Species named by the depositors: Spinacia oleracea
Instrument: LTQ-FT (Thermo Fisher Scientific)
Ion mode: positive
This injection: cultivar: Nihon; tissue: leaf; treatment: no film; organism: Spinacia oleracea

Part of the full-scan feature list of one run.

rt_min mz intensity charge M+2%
38.08 236.184 2.6e4 - -
38.08 614.268 2.1e4 - -
38.08 460.700 1.3e4 - -
38.08 1105.646 1.2e4 - -
38.08 368.563 9.8e3 - -
38.10 308.001 1.7e4 - -
38.10 394.881 9.3e3 - -
38.10 253.086 8.9e3 - -
38.13 551.353 1.8e4 - -
38.13 614.244 1.3e4 - -
38.13 1431.121 1.2e4 - -
38.13 691.020 1.1e4 - -
38.13 394.874 1.0e4 - -
38.13 425.248 8.3e3 - -
38.16 425.264 1.2e4 - -
38.16 921.378 1.2e4 - -
38.19 552.836 1.8e4 - -
38.22 1073.591 2.1e4 2 -
38.22 1074.342 1.9e4 - -
38.22 1431.454 1.7e4 1 -
38.22 1432.120 1.4e4 - -
38.22 308.001 1.2e4 - -
38.25 1073.841 3.2e4 - -
38.25 1431.788 1.9e4 - -
38.29 691.063 1.7e4 - -
38.29 614.279 1.6e4 - -
38.29 1073.338 1.1e4 - -
38.29 460.712 1.0e4 - -
38.32 552.853 1.6e4 - -
38.32 309.998 1.4e4 - -
38.32 1105.663 1.0e4 - -
38.32 425.274 9.3e3 - -
38.32 304.640 8.2e3 - -
38.35 691.032 1.1e4 - -
38.35 551.854 1.1e4 - -
38.38 541.282 2.2e4 - -
38.38 470.358 8.1e3 - -
38.41 614.270 1.4e4 - -
38.41 789.774 1.2e4 - -
38.41 661.381 1.1e4 1 -
38.41 921.389 1.0e4 - -
38.41 460.705 8.5e3 - -
38.41 502.589 8.5e3 - -
38.44 696.418 2.4e4 1 -
38.44 236.184 2.1e4 - -
38.44 188.019 7.9e3 - -
38.47 691.074 1.5e4 - -
38.47 614.293 1.4e4 - -
38.47 552.864 1.1e4 - -
38.47 394.899 9.5e3 - -
38.47 502.604 8.6e3 - -
38.47 921.424 8.3e3 - -
38.47 382.030 8.1e3 - -
38.47 394.906 8.0e3 - -
38.50 502.595 1.0e4 - -
38.53 691.051 1.6e4 - -
38.57 552.841 1.4e4 - -
38.57 750.508 9.1e3 - -
38.57 460.700 8.7e3 - -
38.60 541.282 2.0e4 - -
38.60 394.896 1.2e4 - -
38.63 614.247 1.4e4 - -
38.63 691.023 1.4e4 - -
38.63 552.824 1.1e4 - -
38.63 789.733 1.0e4 - -
38.66 378.030 9.9e3 - -
38.69 541.282 2.5e4 - -
38.69 921.408 8.6e3 - -
38.75 614.283 1.4e4 - -
38.78 552.843 1.4e4 - -
38.78 502.587 1.1e4 - -
38.85 381.036 1.2e4 - -
38.91 236.184 2.4e4 1 -
38.91 691.032 1.6e4 - -
38.91 452.278 1.5e4 - -
38.94 394.879 8.9e3 - -
38.94 761.517 8.8e3 - -
38.94 425.258 8.6e3 - -
38.94 382.030 8.0e3 - -
38.97 781.559 1.0e4 1 -
39.01 809.397 3.1e4 - -
39.01 308.001 1.8e4 - -
39.01 518.314 7.9e3 - -
39.04 789.752 1.4e4 - -
39.04 1382.043 1.2e4 - -
39.04 1105.646 1.1e4 - -
39.04 394.885 8.8e3 - -
39.07 691.042 1.7e4 - -
39.07 552.833 1.5e4 - -
39.07 921.376 1.1e4 - -
39.07 425.263 1.1e4 - -
39.16 614.256 1.7e4 - -
39.16 308.001 1.7e4 - -
39.16 517.338 1.5e4 1 -
39.16 452.278 9.8e3 - -
39.16 381.036 9.8e3 - -
39.19 394.885 1.1e4 - -
39.26 236.184 2.1e4 - -
39.26 691.072 1.3e4 - -
39.29 621.272 1.0e4 - -
39.29 789.740 8.0e3 - -
39.32 309.998 1.5e4 - -
39.35 308.001 1.6e4 - -
39.38 811.920 3.0e4 - -
39.38 1049.815 1.5e4 - -
39.38 716.524 1.3e4 - -
39.38 1105.653 9.8e3 - -
39.38 423.274 9.7e3 - -
39.45 614.277 1.6e4 - -
39.45 381.036 1.0e4 - -
39.45 921.395 9.9e3 - -
39.48 691.056 1.8e4 - -
39.48 789.777 1.3e4 - -
39.48 502.587 1.0e4 - -
39.48 425.270 1.0e4 - -
39.51 760.514 1.9e4 - -
39.51 552.850 1.4e4 - -
39.51 394.896 1.1e4 - -
39.51 468.309 1.0e4 1 -
39.51 502.594 9.9e3 - -
39.57 614.266 1.6e4 - -
39.57 1049.564 1.6e4 2 -
39.57 552.842 1.5e4 - -
39.57 1050.316 1.0e4 - -
39.60 509.288 9.1e3 - -
39.63 449.267 1.6e4 - -
39.66 236.184 2.0e4 1 -
39.66 691.021 1.6e4 - -
39.72 552.832 1.5e4 - -
39.72 394.876 1.2e4 - -
39.72 502.571 1.0e4 - -
39.72 425.250 9.8e3 - -
39.72 460.691 8.4e3 - -
39.75 552.821 1.3e4 - -
39.75 460.686 1.0e4 - -
39.75 368.552 8.6e3 - -
39.75 311.995 8.5e3 - -
39.77 1126.603 2.8e4 1 36
39.77 259.162 2.4e4 2 -
39.77 286.311 1.8e4 - -
39.77 172.778 1.6e4 - -
39.77 1035.646 1.6e4 1 -
39.77 789.754 1.5e4 - -
39.77 1382.029 1.2e4 - -
39.77 921.375 1.1e4 - -
39.77 394.886 1.1e4 - -
39.77 502.580 1.1e4 - -
39.77 460.700 9.6e3 - -
39.77 1260.807 8.3e3 1 -
39.77 378.030 8.0e3 - -
39.80 1103.324 2.8e4 - -
39.80 995.612 2.3e4 1 -
39.80 309.998 1.8e4 - -
39.80 614.258 1.5e4 - -
39.80 425.262 1.1e4 - -
39.80 478.284 9.7e3 1 -
39.80 382.030 9.4e3 - -
39.83 1102.321 1.7e4 - -
39.83 1469.429 1.5e4 - -
39.83 1103.820 1.1e4 - -
39.83 614.288 9.7e3 - -
39.88 789.778 1.5e4 - -
39.88 552.855 1.4e4 - -
39.88 502.595 1.1e4 - -
39.88 460.713 9.2e3 - -
39.91 691.055 1.9e4 - -
39.91 614.274 1.9e4 - -
39.91 691.066 1.7e4 - -
39.91 812.418 1.2e4 - -
39.91 502.589 1.1e4 - -
39.91 394.899 1.0e4 - -
39.91 425.278 9.1e3 - -
39.91 368.571 8.4e3 - -
39.91 470.358 8.1e3 - -
39.94 308.001 1.7e4 - -
39.94 394.895 1.4e4 - -
39.94 425.273 1.3e4 - -
39.94 460.709 1.2e4 - -
39.97 789.790 1.2e4 - -
39.97 502.600 1.0e4 - -
39.97 731.608 9.5e3 - -
40.00 493.338 1.9e4 1 -
40.00 1137.611 1.2e4 2 -
40.00 677.373 9.8e3 - -
40.00 475.327 9.6e3 - -
40.04 440.278 2.6e4 1 -
40.04 691.043 2.1e4 - -
40.04 655.373 1.3e4 - -
40.04 1263.667 1.3e4 1 24
40.04 394.889 1.3e4 - -
40.04 541.617 1.1e4 - -
40.07 552.838 1.8e4 - -
40.07 502.581 1.2e4 - -
40.07 460.701 1.2e4 - -
40.10 789.750 1.1e4 - -
40.13 236.184 2.7e4 - -
40.13 469.355 2.2e4 - -
40.16 452.278 9.5e3 - -
40.16 394.895 8.2e3 - -
40.19 378.030 7.9e3 - -
40.23 541.282 2.5e4 - -
40.23 552.828 1.4e4 - -
40.23 460.692 1.0e4 - -
40.23 607.266 8.5e3 - -
40.26 691.023 1.8e4 - -
40.26 552.822 1.7e4 - -
40.26 789.742 1.3e4 - -
40.26 502.571 1.2e4 - -
40.26 394.879 1.2e4 - -
40.26 425.253 1.2e4 - -
40.26 921.365 1.0e4 - -
40.26 460.686 1.0e4 - -
40.26 1382.014 9.6e3 - -
40.26 368.554 8.3e3 - -
40.29 691.031 1.6e4 - -
40.35 394.892 1.1e4 - -
40.41 439.358 1.9e4 1 -
40.44 691.048 1.7e4 - -
40.44 309.998 1.5e4 - -
40.44 239.146 1.1e4 - -
40.47 381.036 1.1e4 - -
40.49 159.433 1.6e4 - -
40.49 1220.776 1.5e4 1 34
40.49 921.405 1.0e4 - -
40.49 1086.571 1.0e4 1 -
40.49 394.894 8.9e3 - -
40.52 552.854 1.6e4 - -
40.52 614.281 1.4e4 - -
40.52 789.783 1.3e4 - -
40.52 394.899 1.0e4 - -
40.52 239.149 9.6e3 - -
40.55 236.184 2.3e4 - -
40.55 425.273 9.7e3 - -
40.61 1159.660 1.8e4 3 -
40.61 309.998 1.7e4 - -
40.63 691.056 1.7e4 - -
40.63 614.271 1.6e4 - -
40.63 992.609 1.3e4 1 -
40.63 921.394 1.1e4 - -
40.66 1105.672 1.1e4 - -
40.69 614.260 1.9e4 - -
40.69 1105.645 1.2e4 - -
40.72 353.269 2.4e4 1 -
40.72 1123.599 2.3e4 1 27
40.72 599.411 1.7e4 - -
40.72 1046.666 1.4e4 - -
40.72 502.576 1.2e4 - -
40.72 864.434 1.2e4 1 -
40.72 1382.040 1.2e4 - -
40.72 1067.574 1.2e4 2 -
40.72 1029.639 1.1e4 - -
40.72 921.378 1.1e4 - -
40.72 460.697 1.1e4 - -
40.72 705.407 8.7e3 - -
40.72 368.559 8.2e3 - -
40.72 378.030 8.2e3 - -
40.72 553.279 8.0e3 - -
40.76 614.277 1.8e4 - -
40.82 691.039 2.0e4 - -
40.82 552.837 1.6e4 - -
40.82 789.756 1.5e4 - -
40.82 394.886 1.2e4 - -
40.82 425.260 1.1e4 - -
40.82 502.581 1.1e4 - -
40.85 350.117 2.5e4 - -
40.91 1382.097 9.6e3 - -
40.95 541.282 2.4e4 - -
40.95 493.338 2.4e4 1 -
40.95 614.283 1.6e4 - -
40.95 637.381 1.4e4 - -
40.95 1263.668 1.2e4 1 -
40.95 677.373 1.2e4 1 -
40.95 502.599 1.0e4 - -
40.95 460.713 9.9e3 - -
40.95 394.898 9.8e3 - -
40.98 786.494 9.3e3 - -
40.98 655.373 9.0e3 1 -
41.05 921.366 1.1e4 - -
41.05 460.689 1.1e4 - -
41.05 381.036 1.1e4 - -
41.08 541.282 2.3e4 - -
41.08 552.811 1.2e4 - -
41.11 885.552 2.6e4 - -
41.11 236.184 2.2e4 - -
41.11 309.998 1.9e4 - -
41.11 790.562 8.0e3 - -
41.14 691.035 1.6e4 - -
41.14 614.255 1.4e4 - -
41.17 350.117 2.3e4 - -
41.17 551.855 1.0e4 - -
41.21 681.407 1.7e4 - -
41.24 257.660 1.3e4 - -
41.27 614.238 2.1e4 - -
41.27 691.015 2.0e4 - -
41.27 171.776 1.8e4 3 -
41.27 552.817 1.5e4 - -
41.27 460.686 1.5e4 - -
41.27 394.872 1.0e4 - -
41.27 425.246 9.6e3 - -
41.31 585.376 2.7e4 1 -
41.31 1067.574 2.7e4 2 -
41.31 308.001 2.5e4 - -
41.31 789.741 2.5e4 - -
41.31 546.365 1.9e4 - -
41.31 502.567 1.9e4 - -
41.31 425.252 1.9e4 - -
41.31 1257.804 1.8e4 1 32
41.31 394.877 1.8e4 - -
41.31 890.356 1.7e4 1 96
41.31 1382.006 1.5e4 - -
41.31 257.664 1.4e4 - -
41.31 532.337 1.3e4 1 -
41.31 368.552 1.3e4 - -
41.31 345.518 1.0e4 - -
41.34 1132.743 3.2e4 - -
41.34 691.026 3.2e4 - -
41.34 1103.706 2.9e4 1 -
41.34 1051.622 2.7e4 1 -
41.34 460.690 1.8e4 - -
41.34 553.279 1.7e4 1 -
41.34 514.817 1.5e4 - -
41.34 537.305 1.5e4 1 -
41.34 599.392 1.3e4 1 -
41.34 1324.735 1.2e4 2 -
41.34 378.030 1.0e4 - -
41.34 1300.921 8.6e3 1 -
41.38 691.045 2.6e4 - -
41.38 552.839 2.2e4 - -
41.38 614.264 2.2e4 - -
41.38 789.762 1.9e4 - -
41.38 394.888 1.7e4 - -
41.38 460.701 1.6e4 - -
41.38 502.582 1.5e4 - -
41.38 425.263 1.5e4 - -
41.38 368.563 1.3e4 - -
41.41 236.184 2.3e4 - -
41.41 614.253 2.0e4 - -
41.41 552.829 1.8e4 - -
41.41 502.571 1.4e4 - -
41.51 551.855 9.3e3 - -
41.54 308.001 1.7e4 - -
41.60 551.353 1.5e4 1 -
41.70 614.242 1.7e4 - -
41.70 552.820 1.5e4 - -
41.70 291.707 1.5e4 2 -
41.70 789.733 1.4e4 - -
41.73 691.052 1.6e4 - -
41.73 425.267 9.8e3 - -
41.76 599.411 1.8e4 1 -
41.76 315.093 1.1e4 - -
41.78 691.021 1.7e4 - -
41.78 614.256 1.5e4 - -
41.87 614.267 1.6e4 - -
41.87 552.841 1.4e4 - -
41.87 502.580 1.1e4 - -
41.87 381.036 1.1e4 - -
41.87 460.697 9.6e3 - -
41.90 350.117 2.4e4 - -
41.90 425.254 9.4e3 - -
41.96 691.065 1.6e4 - -
41.96 614.282 1.4e4 - -
41.96 552.855 1.3e4 - -
41.96 789.781 1.2e4 - -
41.96 394.901 1.0e4 - -
41.96 460.715 9.1e3 - -
42.00 698.434 1.7e4 1 -
42.00 394.884 8.2e3 - -
42.03 691.045 1.3e4 - -
42.03 1105.655 9.4e3 - -
42.03 213.149 8.0e3 - -
42.03 812.423 8.0e3 - -
42.06 502.597 8.3e3 - -
42.06 541.616 8.1e3 - -
42.12 236.184 2.2e4 - -
42.15 789.795 1.3e4 - -
42.15 1105.699 8.3e3 - -
42.18 425.273 1.1e4 - -
42.18 394.894 1.1e4 - -
42.18 790.562 9.4e3 - -
42.22 551.855 9.9e3 - -
42.25 885.552 2.6e4 - -
42.25 614.272 1.6e4 - -
42.28 691.053 1.6e4 - -
42.28 552.844 1.4e4 - -
42.28 789.769 1.2e4 - -
42.28 460.708 9.9e3 - -
42.28 1382.057 9.4e3 - -
42.28 921.390 8.3e3 - -
42.31 504.310 2.0e4 1 -
42.34 552.835 1.0e4 - -
42.38 308.001 2.0e4 - -
42.38 691.029 1.5e4 - -
42.38 614.254 1.5e4 - -
42.38 552.827 1.2e4 - -
42.38 502.570 9.9e3 - -
42.38 921.359 9.5e3 - -
42.38 1105.620 8.4e3 - -
42.41 812.419 9.7e3 - -
42.41 552.817 8.7e3 - -
42.44 691.046 1.7e4 - -
